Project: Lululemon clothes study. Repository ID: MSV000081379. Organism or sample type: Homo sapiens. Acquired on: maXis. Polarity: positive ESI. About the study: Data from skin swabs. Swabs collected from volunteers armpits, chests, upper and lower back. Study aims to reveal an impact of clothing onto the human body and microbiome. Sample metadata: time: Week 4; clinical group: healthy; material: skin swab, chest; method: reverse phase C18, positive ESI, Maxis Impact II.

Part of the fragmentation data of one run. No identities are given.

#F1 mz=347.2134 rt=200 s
{89.0595, 66}; {90.0655, 18}; {103.0742, 69}; {115.0745, 14}; {133.0856, 100}; {147.1022, 26}; {177.1117, 78}; {178.1156, 19}; {203.0390, 14}; {221.1401, 21}; {264.1045, 13}; {265.1606, 22}; {284.1818, 14}; {305.9900, 15}

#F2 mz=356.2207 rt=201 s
{89.0590, 36}; {103.0756, 100}; {133.0857, 93}; {140.0962, 11}; {147.0998, 53}; {173.0950, 13}; {177.1124, 57}; {191.1266, 13}; {203.1016, 15}; {209.1370, 17}; {221.1390, 34}; {283.1740, 16}; {297.1902, 20}; {309.1826, 15}

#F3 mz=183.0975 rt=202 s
{95.0832, 20}; {109.0998, 15}; {113.0603, 15}; {121.0987, 24}; {123.0791, 17}; {137.1337, 36}; {155.1460, 17}; {164.0798, 20}; {165.1269, 21}; {165.1551, 17}; {167.1059, 17}; {171.0470, 15}; {176.0869, 28}; {183.0997, 100}

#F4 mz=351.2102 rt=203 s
{129.0759, 46}; {196.1016, 47}; {211.0969, 47}; {213.1242, 46}; {216.0854, 43}; {235.0942, 89}; {241.1062, 43}; {269.1479, 54}; {289.0908, 43}; {294.1545, 56}; {303.1852, 51}; {333.1954, 100}; {336.1305, 49}; {349.1873, 72}

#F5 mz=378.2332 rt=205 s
{89.0596, 83}; {103.0760, 100}; {133.0853, 89}; {147.1037, 64}; {177.1119, 43}; {179.0589, 22}; {193.1205, 27}; {197.0787, 26}; {215.1173, 24}; {219.1198, 28}; {235.1138, 25}; {302.1456, 23}; {359.1861, 33}; {363.1752, 27}

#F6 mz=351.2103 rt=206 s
{107.0852, 6}; {162.1006, 6}; {167.0646, 5}; {187.1835, 5}; {233.1575, 5}; {235.0943, 7}; {275.1301, 8}; {307.1579, 6}; {333.2008, 7}; {342.6754, 5}; {343.1180, 5}; {349.1675, 6}; {349.2217, 9}; {351.2145, 100}

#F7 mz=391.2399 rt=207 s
{89.0584, 41}; {103.0740, 56}; {133.0858, 100}; {134.0886, 16}; {167.0731, 35}; {177.1129, 38}; {180.0999, 21}; {202.0895, 17}; {243.1017, 16}; {283.1738, 33}; {327.2023, 19}; {384.1263, 17}; {389.2022, 57}; {389.7045, 19}

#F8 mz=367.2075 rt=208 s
{121.0617, 21}; {123.0412, 32}; {143.1011, 18}; {145.0469, 19}; {183.0984, 21}; {195.1215, 23}; {206.1213, 21}; {217.1429, 27}; {309.1686, 26}; {347.1853, 21}; {349.2054, 30}; {356.0536, 21}; {365.1945, 100}; {367.2093, 96}

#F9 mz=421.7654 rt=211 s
{89.0605, 64}; {103.0755, 100}; {133.0879, 38}; {134.0913, 17}; {147.1022, 41}; {177.1111, 59}; {199.1267, 16}; {210.1175, 18}; {221.1373, 20}; {239.1491, 20}; {243.1517, 19}; {267.1070, 20}; {303.1683, 21}; {309.1986, 16}

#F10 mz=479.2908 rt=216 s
{89.0597, 59}; {103.0751, 76}; {104.0775, 9}; {124.0798, 10}; {133.0858, 100}; {147.1025, 52}; {164.1027, 16}; {175.0965, 9}; {177.1117, 71}; {199.1235, 11}; {221.1384, 20}; {265.1657, 12}; {477.2580, 12}; {477.7595, 9}

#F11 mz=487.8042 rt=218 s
{87.0462, 8}; {89.0592, 68}; {103.0752, 100}; {117.0931, 7}; {133.0857, 63}; {147.1015, 49}; {151.0833, 12}; {173.0985, 8}; {177.1129, 38}; {188.1014, 11}; {199.1262, 7}; {217.1248, 14}; {221.1378, 15}; {266.1687, 8}

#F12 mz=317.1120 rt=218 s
{107.0499, 30}; {107.0690, 31}; {122.0673, 31}; {149.0604, 38}; {189.0064, 45}; {194.0436, 33}; {205.1217, 32}; {221.0376, 35}; {237.0635, 33}; {259.0930, 30}; {291.0381, 37}; {299.1444, 46}; {300.1763, 30}; {317.1138, 100}

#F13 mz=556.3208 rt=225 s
{103.0739, 37}; {133.0830, 34}; {147.1004, 100}; {220.0233, 24}; {221.0792, 33}; {243.0648, 21}; {255.1262, 22}; {255.1440, 22}; {259.0514, 22}; {325.1736, 24}; {379.1440, 23}; {451.1554, 22}; {553.3280, 74}; {554.3398, 26}

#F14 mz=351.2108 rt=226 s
{136.0738, 2}; {139.1176, 2}; {153.0895, 4}; {173.0247, 3}; {193.1155, 3}; {211.1303, 7}; {219.0585, 2}; {234.1140, 3}; {235.1206, 3}; {317.2243, 5}; {333.2043, 4}; {349.1632, 5}; {349.1982, 12}; {351.2160, 100}

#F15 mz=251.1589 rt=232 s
{93.0688, 12}; {125.0914, 5}; {137.1118, 6}; {175.0897, 8}; {210.0742, 4}; {220.9874, 4}; {224.1157, 7}; {230.0123, 5}; {233.1419, 7}; {233.1915, 5}; {234.1565, 6}; {235.1754, 5}; {239.1162, 5}; {251.1616, 100}

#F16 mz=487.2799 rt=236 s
{89.0593, 62}; {103.0746, 46}; {133.0861, 89}; {134.0894, 17}; {144.0756, 18}; {147.1013, 41}; {173.0944, 16}; {177.1118, 100}; {199.1262, 14}; {221.1361, 28}; {239.1428, 16}; {261.1112, 43}; {327.2024, 16}; {487.2729, 18}

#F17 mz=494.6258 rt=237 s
{89.0588, 41}; {103.0750, 88}; {117.0905, 31}; {133.0853, 100}; {134.0484, 27}; {147.1023, 43}; {171.1147, 25}; {175.0951, 34}; {177.1105, 40}; {203.1326, 26}; {221.1387, 46}; {267.1547, 25}; {301.1013, 25}; {475.2575, 25}

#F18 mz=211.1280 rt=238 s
{93.0687, 9}; {99.0424, 15}; {107.0813, 15}; {121.0638, 10}; {135.1171, 19}; {149.0636, 10}; {149.0944, 11}; {150.0612, 11}; {155.1055, 11}; {162.0882, 12}; {172.0696, 14}; {176.1505, 11}; {193.1225, 11}; {211.1308, 100}

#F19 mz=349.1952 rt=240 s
{119.0825, 17}; {121.1011, 14}; {137.0978, 14}; {149.1334, 15}; {163.0609, 14}; {177.0875, 15}; {183.1005, 20}; {184.0016, 13}; {189.0906, 13}; {190.0952, 22}; {257.1414, 13}; {289.1421, 15}; {347.1841, 27}; {349.2000, 100}

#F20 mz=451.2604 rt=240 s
{191.1308, 11}; {211.1280, 10}; {261.1101, 12}; {289.1589, 18}; {329.1647, 13}; {335.1823, 46}; {375.2165, 13}; {393.2191, 11}; {413.2265, 14}; {431.2096, 13}; {433.2536, 11}; {435.2455, 13}; {449.2531, 40}; {451.2640, 100}

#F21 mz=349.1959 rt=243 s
{105.0325, 4}; {113.0625, 4}; {164.0847, 5}; {179.1126, 4}; {181.0458, 5}; {183.1004, 9}; {206.1269, 4}; {212.0415, 4}; {251.1256, 5}; {269.1842, 6}; {333.2043, 8}; {339.1792, 4}; {347.1793, 4}; {349.1982, 100}

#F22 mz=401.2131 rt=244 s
{98.1045, 16}; {111.0766, 27}; {119.0541, 16}; {125.0949, 31}; {135.0812, 17}; {139.0798, 16}; {157.0845, 37}; {175.0992, 21}; {189.0948, 15}; {195.0323, 16}; {213.1141, 24}; {227.1295, 35}; {245.0652, 25}; {401.2167, 100}

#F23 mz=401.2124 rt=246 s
{116.0721, 21}; {169.0707, 22}; {175.1016, 21}; {183.1352, 21}; {195.0906, 21}; {197.0873, 21}; {216.1293, 22}; {227.1225, 45}; {293.2093, 26}; {294.2161, 23}; {304.0910, 20}; {381.2304, 24}; {383.2122, 25}; {401.2184, 100}

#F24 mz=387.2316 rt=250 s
{87.0484, 22}; {125.0957, 26}; {161.0604, 24}; {164.0794, 21}; {171.1033, 22}; {187.1456, 23}; {189.1102, 35}; {197.0789, 25}; {199.0960, 24}; {209.1479, 30}; {227.0612, 30}; {245.1086, 24}; {247.0788, 23}; {387.2374, 100}

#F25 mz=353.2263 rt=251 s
{187.0501, 4}; {209.1137, 5}; {235.1030, 5}; {273.1189, 4}; {285.0586, 4}; {301.1219, 5}; {305.1806, 4}; {317.1750, 6}; {318.9330, 5}; {334.2393, 7}; {335.2146, 7}; {351.1796, 8}; {351.2121, 26}; {353.2291, 100}

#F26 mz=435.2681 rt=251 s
{91.0547, 6}; {153.0915, 6}; {166.1624, 6}; {173.1002, 6}; {180.0811, 7}; {196.0820, 6}; {207.1428, 7}; {289.1313, 6}; {377.2299, 11}; {417.2570, 9}; {418.2606, 7}; {433.2253, 14}; {433.2536, 14}; {435.2703, 100}

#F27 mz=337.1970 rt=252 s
{133.1047, 8}; {156.0875, 8}; {158.0693, 9}; {179.0270, 10}; {193.0542, 8}; {222.1015, 17}; {235.1139, 9}; {263.0518, 9}; {277.1887, 8}; {319.1798, 9}; {335.1630, 8}; {335.1886, 21}; {335.2123, 9}; {337.1968, 100}

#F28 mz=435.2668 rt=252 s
{179.0644, 8}; {207.1351, 8}; {226.2191, 9}; {239.1035, 8}; {249.0999, 9}; {289.1856, 10}; {319.1502, 12}; {377.2313, 9}; {399.1807, 11}; {417.2611, 11}; {433.1078, 11}; {433.2155, 16}; {433.2603, 9}; {435.2718, 100}

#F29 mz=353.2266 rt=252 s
{138.0319, 24}; {167.1033, 20}; {183.1056, 20}; {195.1434, 17}; {223.1356, 19}; {239.1158, 25}; {245.0774, 17}; {245.1210, 18}; {254.1479, 24}; {295.1603, 18}; {337.1975, 20}; {351.2032, 21}; {351.2593, 20}; {353.2318, 100}

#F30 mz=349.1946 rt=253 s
{99.0423, 29}; {119.0671, 22}; {145.0754, 20}; {175.1078, 21}; {186.1253, 20}; {261.0903, 20}; {269.0924, 21}; {277.2218, 25}; {293.2092, 21}; {295.2280, 43}; {301.0944, 23}; {307.2070, 25}; {333.1687, 26}; {349.1979, 100}

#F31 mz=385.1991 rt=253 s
{99.0423, 15}; {116.0678, 13}; {127.0724, 15}; {229.1067, 16}; {237.1705, 13}; {250.1540, 14}; {252.1359, 14}; {277.2153, 14}; {278.1445, 14}; {289.1875, 17}; {293.2244, 13}; {368.2455, 29}; {383.2411, 14}; {385.2047, 100}

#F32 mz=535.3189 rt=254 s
{123.0811, 14}; {125.0932, 15}; {133.0884, 23}; {151.0744, 20}; {212.0815, 18}; {235.1288, 14}; {239.1492, 14}; {256.1674, 14}; {265.1425, 17}; {296.1041, 16}; {305.6656, 17}; {419.2311, 16}; {533.3075, 47}; {535.3185, 100}

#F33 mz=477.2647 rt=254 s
{144.1149, 32}; {167.1082, 31}; {195.0346, 40}; {199.1556, 31}; {209.0846, 33}; {212.1366, 31}; {267.1485, 31}; {280.1537, 50}; {309.1723, 33}; {315.1475, 33}; {370.2183, 32}; {381.6900, 40}; {475.2693, 100}; {477.2596, 91}

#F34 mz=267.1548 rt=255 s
{109.0955, 13}; {139.0748, 12}; {141.0498, 10}; {144.1150, 10}; {153.0889, 13}; {177.0525, 10}; {184.0948, 22}; {223.1310, 18}; {231.0518, 14}; {232.1337, 11}; {233.1573, 17}; {249.1505, 33}; {260.0902, 14}; {267.1560, 100}

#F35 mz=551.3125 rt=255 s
{155.1062, 29}; {168.0698, 29}; {177.1161, 30}; {184.0756, 33}; {203.0699, 57}; {213.1255, 30}; {233.1162, 30}; {241.0935, 30}; {250.1306, 29}; {323.1826, 42}; {435.2310, 30}; {496.8968, 36}; {549.3051, 91}; {551.3182, 100}

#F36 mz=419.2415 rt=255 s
{126.0927, 18}; {166.0775, 16}; {230.1234, 18}; {245.1082, 17}; {248.0917, 16}; {265.1278, 18}; {273.1746, 19}; {288.1803, 18}; {333.1563, 17}; {351.2104, 21}; {374.1564, 20}; {413.0859, 21}; {417.2232, 23}; {419.2424, 100}

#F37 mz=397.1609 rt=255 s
{175.0368, 34}; {175.0707, 26}; {183.0919, 26}; {194.0320, 28}; {210.1169, 25}; {233.1148, 37}; {238.1864, 22}; {245.1157, 50}; {272.1388, 29}; {281.1153, 23}; {330.8279, 23}; {395.1677, 23}; {395.2439, 26}; {397.1585, 100}

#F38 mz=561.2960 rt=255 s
{133.0609, 23}; {133.0839, 22}; {167.0696, 44}; {225.0776, 23}; {233.0645, 28}; {307.1821, 27}; {346.1752, 25}; {387.2467, 24}; {419.1958, 28}; {505.3151, 37}; {517.0196, 25}; {523.2903, 31}; {559.3319, 27}; {561.3016, 100}

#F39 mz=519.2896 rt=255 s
{105.0690, 20}; {117.0675, 20}; {171.1064, 19}; {195.0986, 27}; {248.0948, 21}; {333.1695, 27}; {376.0540, 22}; {383.6965, 33}; {406.2016, 25}; {517.2249, 19}; {517.2733, 33}; {517.3162, 23}; {517.7561, 27}; {519.2900, 100}

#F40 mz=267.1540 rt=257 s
{109.0281, 18}; {120.0840, 9}; {133.0404, 11}; {137.1512, 10}; {140.0702, 7}; {144.0602, 13}; {151.0508, 10}; {162.1008, 9}; {175.1711, 12}; {189.0437, 9}; {205.1158, 10}; {227.1006, 8}; {247.1143, 8}; {267.1572, 100}

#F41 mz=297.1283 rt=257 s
{97.0292, 11}; {99.0800, 10}; {125.0577, 10}; {167.1013, 9}; {180.1426, 9}; {236.1931, 8}; {242.0905, 8}; {254.2050, 10}; {261.1901, 8}; {263.0786, 8}; {286.1491, 9}; {292.6843, 10}; {295.2047, 16}; {297.1295, 100}

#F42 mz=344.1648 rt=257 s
{93.0734, 25}; {125.0959, 25}; {135.0787, 25}; {171.1369, 36}; {209.0510, 36}; {217.1441, 100}; {218.1444, 24}; {227.0599, 43}; {263.0803, 60}; {291.1101, 26}; {301.0983, 55}; {308.6747, 23}; {309.1998, 25}; {342.1635, 24}

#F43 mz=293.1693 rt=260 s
{93.0704, 56}; {99.0502, 65}; {102.1179, 53}; {123.0417, 100}; {153.0915, 54}; {159.0547, 63}; {177.0935, 68}; {183.1162, 56}; {186.0599, 61}; {235.1310, 81}; {259.1469, 51}; {269.1314, 68}; {277.1752, 65}; {291.1440, 70}

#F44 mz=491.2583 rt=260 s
{135.1203, 25}; {178.0530, 16}; {217.1491, 17}; {227.1266, 37}; {233.0753, 20}; {245.1348, 21}; {249.1563, 14}; {265.1377, 15}; {317.1875, 18}; {369.1388, 17}; {471.2085, 21}; {488.2914, 16}; {489.2455, 34}; {491.2631, 100}

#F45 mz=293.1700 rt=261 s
{139.0795, 22}; {145.0512, 23}; {147.0657, 22}; {159.1199, 23}; {177.0889, 21}; {183.1006, 38}; {211.0792, 32}; {227.0882, 25}; {233.1269, 28}; {235.1296, 35}; {254.9991, 23}; {255.1040, 24}; {265.0953, 21}; {293.1725, 100}

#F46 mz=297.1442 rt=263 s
{80.0222, 9}; {107.0482, 100}; {108.0525, 11}; {133.0633, 15}; {135.0739, 10}; {141.0947, 10}; {169.1248, 9}; {172.0666, 9}; {195.0958, 10}; {199.1584, 9}; {219.1048, 12}; {260.1479, 9}; {268.1291, 9}; {295.1537, 14}

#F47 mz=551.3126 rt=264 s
{125.0664, 22}; {133.0861, 22}; {175.1154, 19}; {184.0772, 26}; {245.1383, 22}; {249.1452, 33}; {263.1668, 19}; {290.2131, 30}; {293.0552, 17}; {335.1785, 23}; {402.1537, 18}; {548.2707, 23}; {549.3060, 44}; {551.3090, 100}

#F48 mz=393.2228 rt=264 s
{139.0470, 26}; {175.1128, 23}; {195.1347, 21}; {197.0645, 23}; {236.1254, 21}; {251.1246, 22}; {301.2183, 24}; {322.1057, 26}; {324.0852, 33}; {341.2278, 21}; {363.2013, 28}; {377.2627, 23}; {391.1708, 23}; {393.2236, 100}

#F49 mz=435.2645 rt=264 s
{125.0954, 25}; {167.0695, 24}; {191.0888, 25}; {200.2052, 23}; {251.1238, 39}; {277.1352, 30}; {303.0668, 25}; {321.1914, 23}; {366.2668, 26}; {384.2661, 32}; {433.2187, 93}; {433.2484, 49}; {433.3609, 31}; {435.2676, 100}

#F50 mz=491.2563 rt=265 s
{163.1065, 31}; {189.1060, 77}; {211.1347, 39}; {227.0618, 42}; {227.1243, 39}; {245.1374, 56}; {261.1060, 33}; {267.1564, 63}; {335.1835, 69}; {427.2430, 31}; {472.2640, 37}; {489.2421, 72}; {489.2863, 52}; {491.2636, 100}

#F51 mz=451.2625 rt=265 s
{93.0677, 19}; {101.0583, 21}; {113.0667, 17}; {189.0959, 20}; {192.1092, 19}; {235.1386, 19}; {307.1567, 17}; {310.1357, 17}; {349.1640, 17}; {433.2604, 17}; {444.2614, 24}; {449.1757, 29}; {449.2519, 100}; {451.2651, 76}

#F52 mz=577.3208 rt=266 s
{115.0810, 42}; {177.1156, 43}; {227.1265, 52}; {249.1463, 55}; {257.1125, 42}; {275.1589, 43}; {337.0976, 46}; {339.1897, 42}; {349.2126, 50}; {351.2137, 49}; {375.2057, 42}; {384.1148, 44}; {405.2318, 45}; {575.3196, 100}

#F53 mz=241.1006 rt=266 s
{99.0325, 15}; {99.1098, 16}; {117.1087, 15}; {123.0770, 14}; {124.0799, 17}; {125.0957, 28}; {161.1338, 14}; {165.1322, 20}; {180.0626, 23}; {187.0612, 17}; {202.1123, 15}; {207.0600, 17}; {222.1166, 16}; {241.1036, 100}

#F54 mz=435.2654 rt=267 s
{115.0725, 17}; {159.1205, 18}; {167.1036, 15}; {177.0478, 17}; {227.1326, 20}; {231.1191, 17}; {233.0869, 15}; {275.0813, 14}; {291.1625, 13}; {371.1859, 14}; {417.2520, 27}; {419.2440, 19}; {433.2560, 79}; {435.2716, 100}

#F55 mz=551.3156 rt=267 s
{139.0800, 20}; {229.0740, 21}; {251.1266, 29}; {253.0923, 20}; {290.2115, 23}; {291.1616, 22}; {295.1516, 27}; {335.1808, 29}; {349.1971, 20}; {372.1534, 21}; {422.2690, 21}; {549.3042, 45}; {549.3751, 36}; {551.3206, 100}

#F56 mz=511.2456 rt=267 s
{107.0876, 38}; {126.1002, 27}; {154.1631, 28}; {155.1109, 31}; {181.0851, 45}; {191.0684, 29}; {285.1130, 40}; {295.1841, 46}; {333.0131, 33}; {369.1858, 30}; {371.2281, 38}; {473.2894, 37}; {509.3093, 100}; {511.2498, 61}

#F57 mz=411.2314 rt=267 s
{169.0607, 23}; {181.0904, 22}; {189.1249, 25}; {232.1011, 20}; {240.1621, 32}; {242.1406, 20}; {275.1672, 21}; {287.1612, 21}; {295.1064, 22}; {301.0570, 21}; {357.2497, 22}; {400.2406, 23}; {409.1938, 24}; {411.2335, 100}

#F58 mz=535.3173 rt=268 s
{133.1026, 15}; {177.1112, 17}; {208.0980, 15}; {211.0942, 21}; {215.0797, 15}; {249.1462, 19}; {250.1132, 15}; {277.1790, 16}; {311.1625, 21}; {420.2411, 15}; {477.2686, 23}; {506.1967, 15}; {533.3099, 49}; {535.3163, 100}

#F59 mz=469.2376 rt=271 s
{140.0631, 9}; {182.0965, 8}; {185.1566, 9}; {217.1464, 9}; {242.1122, 8}; {263.1926, 8}; {336.1634, 10}; {433.2322, 8}; {449.2605, 14}; {455.2671, 10}; {466.2509, 14}; {467.2199, 20}; {467.2671, 27}; {469.2420, 100}

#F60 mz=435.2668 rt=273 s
{101.0681, 7}; {109.0998, 6}; {154.1430, 6}; {231.0096, 6}; {250.1138, 6}; {251.1249, 10}; {263.0956, 6}; {264.1205, 6}; {287.1335, 8}; {315.1473, 7}; {407.2382, 7}; {433.2218, 6}; {433.2541, 15}; {435.2722, 100}

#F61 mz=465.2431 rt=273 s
{99.0443, 15}; {151.0752, 13}; {167.1032, 17}; {249.1080, 19}; {252.1390, 13}; {265.1027, 15}; {305.1342, 16}; {313.1517, 14}; {337.1096, 18}; {349.2131, 20}; {417.2170, 15}; {463.2287, 18}; {463.2699, 29}; {465.2420, 100}

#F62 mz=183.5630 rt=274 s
{119.0867, 21}; {124.9898, 47}; {137.0020, 22}; {137.0976, 27}; {143.0020, 60}; {155.0866, 25}; {159.9730, 23}; {161.0099, 25}; {163.0284, 47}; {165.0952, 22}; {172.0578, 100}; {179.0222, 43}; {181.0399, 39}; {181.0602, 55}

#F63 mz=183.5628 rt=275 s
{94.0686, 29}; {95.0853, 29}; {109.1041, 26}; {110.1049, 24}; {124.9889, 29}; {125.0579, 24}; {143.0010, 46}; {161.0153, 34}; {163.0294, 41}; {172.0549, 92}; {173.0661, 24}; {174.0556, 34}; {179.0231, 100}; {181.0587, 45}

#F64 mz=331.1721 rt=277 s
{95.0465, 10}; {113.0603, 100}; {143.1059, 7}; {148.0797, 8}; {149.0604, 7}; {183.1705, 10}; {192.1148, 7}; {205.0390, 10}; {221.1827, 9}; {240.2313, 15}; {241.2393, 8}; {268.1625, 8}; {312.1311, 11}; {315.1784, 9}

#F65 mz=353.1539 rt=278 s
{97.0275, 13}; {99.0439, 14}; {123.0375, 11}; {144.9703, 11}; {167.1019, 13}; {179.1049, 15}; {199.1452, 13}; {231.1405, 18}; {243.1862, 13}; {278.2050, 13}; {335.1682, 12}; {337.2386, 12}; {351.1632, 12}; {353.1565, 100}

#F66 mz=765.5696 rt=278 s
{240.2329, 100}; {241.2342, 24}; {309.2357, 5}; {323.1194, 5}; {343.2955, 34}; {344.3015, 9}; {355.2728, 6}; {363.1840, 7}; {365.2773, 38}; {366.2859, 10}; {369.1975, 5}; {373.1724, 5}; {423.2907, 6}; {624.1596, 5}

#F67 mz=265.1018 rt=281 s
{111.0305, 7}; {118.0437, 9}; {125.0982, 8}; {165.0632, 7}; {183.1064, 8}; {189.1042, 8}; {201.1509, 8}; {205.1217, 8}; {216.0183, 9}; {219.1173, 8}; {229.1884, 9}; {231.0493, 7}; {231.1250, 7}; {265.1039, 100}

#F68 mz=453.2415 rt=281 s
{99.0464, 11}; {126.0688, 10}; {187.1621, 11}; {209.1152, 15}; {237.2014, 11}; {240.2353, 14}; {245.1588, 10}; {265.1371, 15}; {267.1222, 18}; {433.2699, 16}; {434.3651, 11}; {451.2623, 13}; {451.2925, 13}; {453.2461, 100}

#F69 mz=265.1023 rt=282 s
{99.0770, 9}; {119.0824, 8}; {132.0844, 7}; {159.0650, 8}; {161.0984, 12}; {169.0889, 7}; {183.1030, 8}; {184.0771, 7}; {190.0611, 9}; {199.0971, 12}; {206.1268, 8}; {247.0769, 17}; {255.1143, 8}; {265.1032, 100}

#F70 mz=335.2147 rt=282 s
{147.0829, 81}; {159.0851, 91}; {187.1320, 74}; {223.0227, 74}; {229.1159, 81}; {249.1001, 86}; {253.1839, 86}; {258.1129, 91}; {267.0840, 74}; {281.1085, 100}; {305.0921, 77}; {317.1541, 77}; {317.2215, 95}; {326.1580, 81}

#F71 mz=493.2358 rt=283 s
{95.0832, 28}; {125.0623, 31}; {210.1577, 29}; {249.1032, 38}; {261.1098, 39}; {333.1726, 54}; {334.6537, 31}; {417.2296, 43}; {473.2655, 38}; {477.2396, 33}; {477.3164, 39}; {491.2373, 42}; {491.2968, 44}; {493.2416, 100}

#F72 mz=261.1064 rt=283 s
{111.1142, 13}; {113.0603, 16}; {155.0939, 13}; {184.0742, 12}; {193.0542, 12}; {199.1081, 13}; {205.0957, 10}; {227.1425, 11}; {240.2349, 12}; {244.1616, 12}; {245.1615, 15}; {251.1218, 14}; {259.1439, 12}; {261.1097, 100}

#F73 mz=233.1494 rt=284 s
{163.1089, 34}; {170.0768, 25}; {196.1489, 28}; {196.1768, 13}; {215.0152, 25}; {217.1141, 18}; {229.0765, 33}; {233.1528, 100}

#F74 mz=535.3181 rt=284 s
{151.0802, 15}; {181.0873, 16}; {184.0689, 18}; {251.1267, 17}; {267.1608, 15}; {305.1683, 16}; {309.1262, 17}; {313.1753, 16}; {333.1686, 27}; {335.1858, 16}; {336.1836, 17}; {419.2471, 29}; {533.3069, 50}; {535.3228, 100}

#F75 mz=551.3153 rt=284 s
{107.0873, 24}; {127.1172, 24}; {147.1154, 21}; {176.1556, 23}; {239.0911, 26}; {244.1274, 25}; {251.1218, 27}; {313.1794, 69}; {337.0877, 22}; {383.6735, 22}; {548.3309, 23}; {549.2891, 36}; {549.3262, 26}; {551.3152, 100}

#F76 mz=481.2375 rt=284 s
{125.0923, 25}; {149.0966, 28}; {173.0636, 36}; {260.0712, 28}; {267.1716, 30}; {269.1668, 43}; {277.1759, 26}; {281.1483, 35}; {307.1278, 32}; {315.1602, 26}; {347.2176, 26}; {463.2563, 26}; {479.2264, 26}; {481.2411, 100}

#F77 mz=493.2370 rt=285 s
{95.0852, 8}; {181.1195, 10}; {199.1081, 9}; {256.0691, 9}; {286.1457, 11}; {310.1003, 9}; {333.1672, 11}; {343.3026, 9}; {372.1334, 9}; {454.2255, 9}; {467.2338, 10}; {491.2559, 25}; {491.3168, 9}; {493.2397, 100}

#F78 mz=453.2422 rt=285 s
{85.0606, 18}; {167.0724, 16}; {175.1157, 15}; {281.1617, 17}; {283.1219, 16}; {288.1468, 18}; {308.1396, 15}; {363.2115, 15}; {375.1205, 16}; {391.1957, 17}; {407.2448, 18}; {447.7433, 16}; {451.2689, 20}; {453.2437, 100}

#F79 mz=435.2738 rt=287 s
{139.0490, 16}; {143.1103, 17}; {175.1472, 16}; {182.0667, 16}; {208.9927, 16}; {217.0875, 17}; {227.1262, 16}; {245.1364, 32}; {263.1342, 16}; {377.2446, 17}; {406.3985, 17}; {433.1653, 26}; {433.2543, 92}; {435.2715, 100}

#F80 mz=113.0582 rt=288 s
{112.0735, 18}; {113.0601, 100}

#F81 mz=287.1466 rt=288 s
{93.0744, 12}; {113.0597, 100}; {114.0589, 10}; {115.0723, 9}; {125.0978, 9}; {139.0819, 11}; {223.0997, 9}; {229.1548, 11}; {240.2298, 14}; {243.0488, 10}; {247.0390, 10}; {266.1342, 11}; {269.1576, 12}; {285.2947, 20}

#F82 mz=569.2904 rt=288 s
{227.1034, 31}; {234.0889, 30}; {263.1310, 31}; {263.1634, 50}; {290.1277, 36}; {306.1710, 33}; {316.2783, 56}; {377.2022, 31}; {449.2675, 28}; {566.3658, 48}; {567.3051, 74}; {567.3241, 100}; {567.3788, 31}; {569.2961, 71}

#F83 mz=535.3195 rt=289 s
{104.1080, 30}; {184.0724, 27}; {185.0874, 23}; {189.1023, 26}; {289.1845, 22}; {345.2210, 26}; {373.2229, 25}; {395.2480, 23}; {406.1626, 20}; {419.2365, 25}; {516.3168, 25}; {532.2960, 23}; {533.3093, 64}; {535.3220, 100}

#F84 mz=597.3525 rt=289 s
{143.1130, 11}; {153.0943, 11}; {167.1138, 11}; {184.0853, 12}; {230.1512, 11}; {283.1793, 16}; {319.1043, 11}; {349.1962, 18}; {353.2326, 15}; {447.2071, 13}; {567.2006, 14}; {595.3062, 21}; {595.3497, 38}; {597.3593, 100}

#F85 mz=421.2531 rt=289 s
{85.0607, 12}; {93.0700, 12}; {123.0307, 13}; {137.1304, 14}; {169.0761, 15}; {235.1387, 12}; {245.1389, 13}; {308.1296, 15}; {331.2019, 13}; {343.1814, 13}; {387.2595, 12}; {401.2516, 13}; {419.2459, 14}; {421.2544, 100}

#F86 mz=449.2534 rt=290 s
{95.0892, 27}; {121.0378, 25}; {125.0936, 25}; {191.1059, 25}; {240.1766, 24}; {295.1292, 27}; {316.1231, 24}; {391.2396, 49}; {431.2562, 27}; {433.2572, 27}; {447.2019, 26}; {447.2463, 37}; {447.2623, 49}; {449.2578, 100}

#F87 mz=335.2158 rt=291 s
{95.0485, 6}; {137.0768, 6}; {159.1205, 6}; {164.0516, 8}; {165.0684, 6}; {166.1216, 8}; {207.1376, 6}; {237.0819, 7}; {241.0726, 7}; {316.1161, 7}; {319.1884, 7}; {324.1653, 8}; {333.2020, 7}; {335.2194, 100}

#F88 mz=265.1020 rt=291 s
{95.0834, 17}; {107.0875, 16}; {139.0752, 17}; {145.0541, 18}; {169.0451, 15}; {169.1021, 16}; {173.0839, 21}; {179.1420, 16}; {183.0062, 15}; {222.0782, 17}; {231.1433, 17}; {248.1771, 15}; {255.0826, 17}; {265.1044, 100}

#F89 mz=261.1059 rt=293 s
{114.0621, 19}; {134.0716, 14}; {150.0516, 19}; {175.1370, 16}; {189.1398, 12}; {190.0612, 15}; {198.0448, 13}; {216.0710, 14}; {221.1531, 17}; {225.1483, 14}; {233.0667, 13}; {243.2138, 14}; {244.1651, 15}; {261.1099, 100}

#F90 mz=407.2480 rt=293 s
{91.0871, 18}; {97.0665, 23}; {112.0737, 20}; {121.0395, 35}; {183.1031, 18}; {202.0925, 21}; {217.0703, 18}; {219.0259, 21}; {277.0730, 18}; {331.2345, 20}; {389.2408, 36}; {390.2453, 27}; {405.2152, 45}; {407.2522, 100}

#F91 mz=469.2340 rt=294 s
{121.0550, 70}; {123.0815, 67}; {149.1325, 65}; {175.1502, 68}; {211.0914, 75}; {218.0955, 63}; {223.1358, 63}; {225.1118, 84}; {282.1403, 91}; {319.1505, 77}; {347.1179, 72}; {383.2022, 67}; {467.2576, 100}; {467.2914, 65}
